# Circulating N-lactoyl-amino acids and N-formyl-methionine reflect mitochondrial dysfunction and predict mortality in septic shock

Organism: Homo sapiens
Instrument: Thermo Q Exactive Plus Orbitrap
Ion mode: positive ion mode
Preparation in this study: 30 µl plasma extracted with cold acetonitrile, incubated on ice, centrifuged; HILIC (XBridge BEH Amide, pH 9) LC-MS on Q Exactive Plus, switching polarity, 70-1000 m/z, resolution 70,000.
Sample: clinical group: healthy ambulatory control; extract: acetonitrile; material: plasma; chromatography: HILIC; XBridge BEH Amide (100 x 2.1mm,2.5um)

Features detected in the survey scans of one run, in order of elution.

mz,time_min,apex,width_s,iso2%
167.093,1.40,4.8e5,7,-
151.110,1.40,4.3e5,5,-
97.040,1.40,3.1e5,6,-
125.071,1.40,3.0e5,6,-
169.085,1.40,2.7e5,5,-
115.075,1.40,2.6e5,5,-
74.096,1.45,3.6e5,8,-
152.070,1.45,1.8e5,25,-
96.044,1.45,1.8e5,6,-
134.060,1.45,1.8e5,7,-
110.060,1.45,8.9e4,7,-
167.107,1.45,7.7e4,5,-
854.568,1.46,4.4e5,6,-
816.589,1.46,4.2e5,6,-
130.086,1.46,2.2e5,8,-
155.107,1.46,2.1e5,7,-
446.162,1.46,1.1e5,6,-
790.574,1.48,9.4e5,6,-
840.621,1.48,3.7e5,14,-
860.616,1.48,2.6e5,5,-
828.551,1.48,2.0e5,5,-
859.603,1.48,1.8e5,5,-
868.652,1.48,1.8e5,14,-
330.264,1.48,1.1e5,5,-
227.164,1.48,1.0e5,7,-
149.117,1.50,9.3e5,6,-
822.635,1.50,7.9e5,8,29
820.583,1.50,7.5e5,8,-
92.731,1.50,6.5e5,7,-
88.288,1.50,5.3e5,6,-
363.216,1.50,3.6e5,8,-
85.173,1.50,3.5e5,6,-
92.843,1.50,3.4e5,7,-
764.557,1.50,3.3e5,7,-
776.559,1.50,3.2e5,5,-
848.652,1.50,3.2e5,6,-
325.248,1.50,3.0e5,6,-
92.507,1.50,2.5e5,7,-
88.399,1.50,2.3e5,7,-
846.635,1.50,2.1e5,5,-
862.629,1.50,1.5e5,5,-
202.647,1.50,1.3e5,7,-
125.000,1.52,7.9e5,7,-
792.552,1.52,7.8e5,8,-
778.537,1.52,7.8e5,6,-
750.543,1.52,7.7e5,8,-
86.726,1.52,6.2e5,6,-
748.526,1.52,3.8e5,8,-
195.639,1.52,3.3e5,7,-
824.613,1.52,2.4e5,8,-
90.288,1.52,2.2e5,5,-
88.507,1.52,2.0e5,7,-
850.667,1.52,1.9e5,13,-
876.681,1.52,1.8e5,12,-
92.955,1.52,1.8e5,7,-
851.669,1.52,1.6e5,11,-
790.539,1.52,1.6e5,8,-
774.543,1.52,1.6e5,7,-
195.890,1.52,1.4e5,7,-
85.393,1.52,1.1e5,6,-
778.572,1.52,1.1e5,8,-
86.095,1.52,9.6e4,18,-
724.526,1.54,7.1e5,8,26
752.558,1.54,5.2e5,9,-
72.081,1.54,2.7e5,50,-
716.557,1.54,1.4e5,5,-
770.565,1.56,8.7e5,7,-
766.537,1.56,7.1e5,7,-
135.101,1.56,5.4e5,6,-
130.065,1.56,5.4e5,3,-
84.060,1.56,5.1e5,7,-
90.288,1.56,3.3e5,11,-
431.315,1.56,2.7e5,7,-
87.621,1.56,2.2e5,7,-
111.117,1.56,2.0e5,5,-
191.081,1.56,1.8e5,7,-
189.890,1.56,1.2e5,7,-
166.026,1.56,1.2e5,16,-
746.604,1.58,9.4e5,8,11
740.522,1.58,6.6e5,7,-
211.144,1.58,6.4e5,7,-
137.071,1.58,5.6e5,14,-
718.573,1.58,3.2e5,8,-
81.393,1.58,3.1e5,7,-
84.730,1.58,3.0e5,7,-
704.522,1.58,2.9e5,6,-
189.639,1.58,2.9e5,8,-
742.537,1.58,2.6e5,7,-
720.551,1.58,2.2e5,6,-
388.153,1.58,2.0e5,5,-
90.400,1.58,1.8e5,8,-
300.134,1.58,1.5e5,25,-
157.076,1.58,1.5e5,11,-
85.841,1.58,1.3e5,8,-
796.525,1.58,1.1e5,7,-
71.072,1.58,9.4e4,18,-
706.537,1.60,8.5e5,6,-
758.626,1.60,8.1e5,8,-
98.984,1.60,6.6e5,9,-
716.522,1.60,4.1e5,6,-
197.128,1.60,4.1e5,6,-
329.232,1.60,3.2e5,5,-
321.242,1.60,3.0e5,5,-
718.536,1.60,2.5e5,7,-
798.562,1.60,2.3e5,4,-
184.067,1.60,2.3e5,15,-
203.081,1.60,2.0e5,5,-
720.587,1.60,2.0e5,7,-
303.232,1.60,1.9e5,5,-
90.091,1.60,1.9e5,15,-
185.076,1.60,1.7e5,16,-
158.060,1.60,1.5e5,38,-
140.011,1.60,1.1e5,20,-
87.172,1.60,9.9e4,12,-
176.090,1.60,9.4e4,29,-
81.617,1.60,8.1e4,5,-
87.396,1.60,8.1e4,9,-
209.128,1.60,6.7e4,9,-
315.160,1.60,5.5e4,7,-
627.534,1.62,7.8e5,5,-
809.648,1.62,7.2e5,5,-
396.310,1.62,6.9e5,5,-
77.949,1.62,6.5e5,5,-
727.574,1.62,6.3e5,5,-
344.243,1.62,5.9e5,5,-
647.511,1.62,4.5e5,5,-
450.358,1.62,4.4e5,4,-
454.389,1.62,4.3e5,4,-
816.621,1.62,4.2e5,9,-
422.326,1.62,3.9e5,4,-
78.285,1.62,3.4e5,5,-
256.300,1.62,3.1e5,6,-
78.061,1.62,2.7e5,5,-
249.185,1.62,2.6e5,5,-
105.037,1.62,2.6e5,7,-
75.059,1.62,2.5e5,5,-
715.574,1.62,2.4e5,5,-
687.543,1.62,2.2e5,5,-
818.637,1.62,2.1e5,9,-
775.567,1.62,1.9e5,5,-
199.107,1.62,1.7e5,6,-
755.605,1.62,1.6e5,6,-
81.064,1.62,1.6e5,5,-
842.634,1.62,1.5e5,11,-
807.634,1.62,1.5e5,5,-
699.542,1.62,1.3e5,5,-
538.483,1.62,9.7e4,5,-
813.680,1.64,8.7e5,8,-
394.295,1.64,7.7e5,5,-
757.621,1.64,7.0e5,6,-
904.589,1.64,6.0e5,5,-
799.667,1.64,3.3e5,6,-
552.402,1.64,2.9e5,5,-
506.360,1.64,2.8e5,5,-
592.469,1.64,2.7e5,5,-
118.050,1.64,8.7e4,25,-
95.085,1.64,7.2e4,8,-
550.386,1.66,9.3e5,7,-
572.371,1.66,7.2e5,5,-
392.279,1.66,4.4e5,6,-
538.386,1.66,2.6e5,5,-
844.653,1.66,1.5e5,8,-
112.076,1.66,1.2e5,17,-
548.372,1.68,7.0e5,7,-
358.295,1.68,5.1e5,5,-
271.242,1.68,4.6e5,6,-
566.321,1.68,4.1e5,6,-
582.423,1.68,4.1e5,6,-
285.123,1.68,3.2e5,21,-
536.371,1.68,2.8e5,7,-
466.329,1.68,2.5e5,6,-
562.327,1.68,1.8e5,6,-
131.090,1.68,1.4e5,5,-
500.321,1.68,1.2e5,7,-
408.179,1.68,1.1e5,12,-
283.107,1.68,8.0e4,12,-
98.984,1.70,6.1e5,7,-
438.297,1.70,5.8e5,5,-
528.308,1.70,5.6e5,7,-
580.409,1.70,4.7e5,6,-
86.096,1.70,4.3e5,20,-
464.313,1.70,3.7e5,6,-
504.343,1.70,3.0e5,7,-
602.392,1.70,2.3e5,7,-
560.310,1.70,1.8e5,7,-
249.097,1.70,1.1e5,17,-
508.340,1.72,8.8e5,6,-
124.083,1.72,4.1e5,7,-
578.392,1.72,3.5e5,7,-
302.214,1.72,3.2e5,6,-
366.263,1.72,2.5e5,6,-
558.294,1.72,2.1e5,5,-
780.455,1.72,1.9e5,7,-
110.184,1.72,1.8e5,4,-
495.973,1.72,1.7e5,6,-
442.352,1.72,1.6e5,6,-
535.299,1.72,1.6e5,7,-
124.334,1.72,1.1e5,5,-
71.073,1.72,9.3e4,5,-
93.021,1.72,8.5e4,22,-
478.328,1.74,4.6e5,6,-
504.308,1.76,3.1e5,6,-
199.180,1.76,6.1e4,24,-
184.060,1.78,2.7e5,6,-
330.263,1.78,2.4e5,6,-
87.398,1.78,1.8e5,6,-
84.395,1.78,1.3e5,5,-
90.065,1.78,1.3e5,6,-
416.337,1.78,1.2e5,4,-
84.619,1.78,1.0e5,6,-
203.081,1.78,6.6e4,5,-
340.248,1.80,4.7e5,7,-
156.102,1.80,1.8e5,18,-
414.321,1.80,1.3e5,6,-
758.624,1.80,1.2e5,6,-
448.342,1.80,1.1e5,6,-
868.652,1.80,9.0e4,16,-
174.079,1.80,8.7e4,16,-
800.671,1.80,8.2e4,10,-
476.275,1.80,8.1e4,5,-
783.633,1.80,6.9e4,12,-
833.586,1.80,6.8e4,14,-
81.053,1.80,6.5e4,30,-
182.081,1.80,5.8e4,19,-
78.285,1.80,4.3e4,6,-
675.543,1.82,9.4e5,8,-
424.342,1.82,7.9e5,7,-
195.113,1.82,2.9e5,12,-
145.076,1.82,1.6e5,12,-
141.102,1.82,1.5e5,12,-
490.291,1.82,1.2e5,8,-
132.102,1.82,1.1e5,14,-
872.769,1.82,1.1e5,17,-
905.594,1.82,8.6e4,6,-
192.105,1.82,8.3e4,10,-
77.949,1.82,7.8e4,7,-
845.655,1.82,7.7e4,12,-
100.087,1.82,6.3e4,6,-
158.118,1.82,6.0e4,5,-
95.085,1.82,5.7e4,23,-
396.216,1.82,5.6e4,6,-
887.563,1.82,5.2e4,5,-
170.071,1.82,4.7e4,10,-
628.537,1.82,4.7e4,5,-
370.204,1.82,4.5e4,6,-
144.102,1.84,6.2e5,10,-
398.326,1.84,4.8e5,8,-
725.556,1.84,9.1e4,16,-
422.326,1.84,7.5e4,6,-
674.530,1.84,7.4e4,8,-
182.069,1.84,7.3e4,6,-
132.044,1.84,6.6e4,14,-
452.276,1.84,6.6e4,6,-
408.311,1.84,4.9e4,7,-
358.277,1.84,4.7e4,5,-
138.091,1.84,4.0e4,8,-
165.091,1.84,3.9e4,12,-
86.060,1.86,2.5e5,16,-
199.144,1.86,2.1e5,8,-
396.311,1.86,1.5e5,11,-
412.305,1.86,1.1e5,8,-
647.511,1.86,7.7e4,10,-
175.034,1.86,7.2e4,6,-
85.028,1.86,5.2e4,11,-
147.055,1.86,4.4e4,31,-
218.092,1.88,7.0e5,14,-
372.310,1.88,4.6e5,8,-
213.098,1.88,3.5e5,11,-
394.295,1.88,2.2e5,10,-
392.278,1.88,1.5e5,11,-
848.768,1.88,1.0e5,25,-
168.065,1.88,8.9e4,12,-
192.159,1.88,8.4e4,12,-
902.814,1.88,6.4e4,30,-
330.246,1.88,6.1e4,6,-
494.361,1.88,5.7e4,5,-
141.066,1.88,5.6e4,38,-
109.101,1.88,5.4e4,25,-
136.076,1.88,4.7e4,17,-
369.351,1.88,4.4e4,5,-
206.067,1.88,4.3e4,70,-
115.087,1.88,3.8e4,12,-
480.344,1.90,6.5e5,25,-
358.295,1.90,2.1e5,11,-
271.242,1.90,1.8e5,23,-
876.798,1.90,1.7e5,42,-
900.798,1.90,9.1e4,17,-
115.050,1.90,7.3e4,12,-
84.395,1.90,6.9e4,14,-
185.103,1.90,6.3e4,10,-
898.784,1.90,6.0e4,18,-
149.071,1.90,5.5e4,18,-
84.619,1.90,5.2e4,13,-
846.753,1.90,4.9e4,18,-
155.106,1.90,4.6e4,11,-
100.067,1.90,3.4e4,6,-
368.279,1.92,8.2e5,24,-
114.091,1.92,7.4e5,8,-
173.071,1.92,3.5e5,19,-
178.089,1.92,2.6e5,13,-
874.784,1.92,2.3e5,29,-
550.386,1.92,1.7e5,28,-
571.358,1.92,1.5e5,26,-
582.295,1.92,1.1e5,12,-
124.052,1.92,8.1e4,16,-
129.139,1.92,7.7e4,10,-
585.265,1.92,6.4e4,23,-
723.540,1.92,5.9e4,16,-
592.469,1.92,5.5e4,19,-
87.062,1.92,5.4e4,12,-
243.134,1.92,5.2e4,35,-
915.810,1.92,5.1e4,19,-
161.018,1.92,4.8e4,12,-
129.037,1.92,4.7e4,6,-
157.133,1.92,4.3e4,8,-
118.068,1.92,3.9e4,16,-
178.086,1.92,3.4e4,29,-
175.086,1.94,6.7e5,31,-
566.321,1.94,3.7e5,30,-
344.227,1.94,7.6e4,16,-
171.113,1.94,3.9e4,5,-
158.096,1.94,3.1e4,12,-
560.310,1.96,1.5e5,18,-
388.253,1.96,9.0e4,14,-
85.028,1.96,5.3e4,16,-
159.113,1.96,4.9e4,13,-
227.175,1.96,3.9e4,11,-
118.086,1.98,7.9e5,14,-
195.123,1.98,5.0e5,12,-
184.169,1.98,5.5e4,10,-
462.201,1.98,4.4e4,34,-
207.076,1.98,4.3e4,13,-
197.018,1.98,3.3e4,5,-
239.149,2.00,2.9e5,13,-
142.086,2.00,2.8e5,12,-
602.392,2.00,1.6e5,30,-
562.327,2.00,1.4e5,31,-
256.175,2.00,9.7e4,11,-
583.427,2.00,9.6e4,13,-
300.201,2.00,9.4e4,14,-
846.665,2.00,3.9e4,13,-
114.091,2.02,5.7e5,8,-
207.110,2.02,2.7e5,13,-
226.180,2.02,1.5e5,23,-
432.280,2.02,6.0e4,16,-
522.222,2.02,4.7e4,23,-
329.005,2.02,4.1e4,13,-
118.086,2.04,9.1e5,12,-
125.107,2.04,3.0e5,12,-
151.096,2.04,1.8e5,12,-
143.118,2.04,1.4e5,16,-
169.035,2.04,8.3e4,12,-
465.286,2.04,6.5e4,13,-
78.173,2.04,5.6e4,10,-
172.152,2.04,3.9e4,30,-
126.091,2.06,7.5e5,10,-
243.181,2.06,3.9e5,13,-
298.096,2.06,8.0e4,16,-
165.066,2.06,5.6e4,13,-
206.138,2.06,5.0e4,8,-
214.089,2.06,4.8e4,33,-
213.122,2.06,3.9e4,20,-
173.078,2.06,3.2e4,7,-
904.590,2.08,1.7e5,8,-
244.191,2.08,1.2e5,23,-
223.084,2.08,8.0e4,12,-
186.125,2.08,6.5e4,14,-
168.123,2.08,5.9e4,7,-
500.321,2.08,4.5e4,22,-
887.561,2.08,4.4e4,5,-
773.652,2.08,4.3e4,7,-
903.819,2.08,4.1e4,10,-
239.077,2.08,3.1e4,17,-
627.533,2.10,1.4e5,10,-
79.021,2.10,1.2e5,12,-
524.403,2.10,7.8e4,14,-
173.128,2.10,5.3e4,10,-
155.081,2.10,5.1e4,25,-
137.063,2.10,5.0e4,7,-
478.196,2.10,4.2e4,11,-
193.035,2.10,3.8e4,10,-
140.071,2.10,3.2e4,13,-
86.096,2.12,2.6e5,5,-
333.144,2.12,9.2e4,17,-
199.108,2.12,7.8e4,11,-
496.217,2.12,5.2e4,19,-
476.306,2.12,5.1e4,14,-
279.101,2.12,3.9e4,38,-
226.107,2.12,3.9e4,22,-
202.143,2.12,3.7e4,17,-
101.034,2.12,3.7e4,20,-
370.283,2.12,3.6e4,14,-
208.113,2.12,3.2e4,6,-
80.049,2.14,5.5e5,5,-
212.118,2.14,2.0e5,18,-
780.455,2.14,1.3e5,11,-
506.359,2.14,9.7e4,31,-
574.316,2.14,8.6e4,10,-
552.402,2.14,7.3e4,11,-
220.060,2.14,5.1e4,10,-
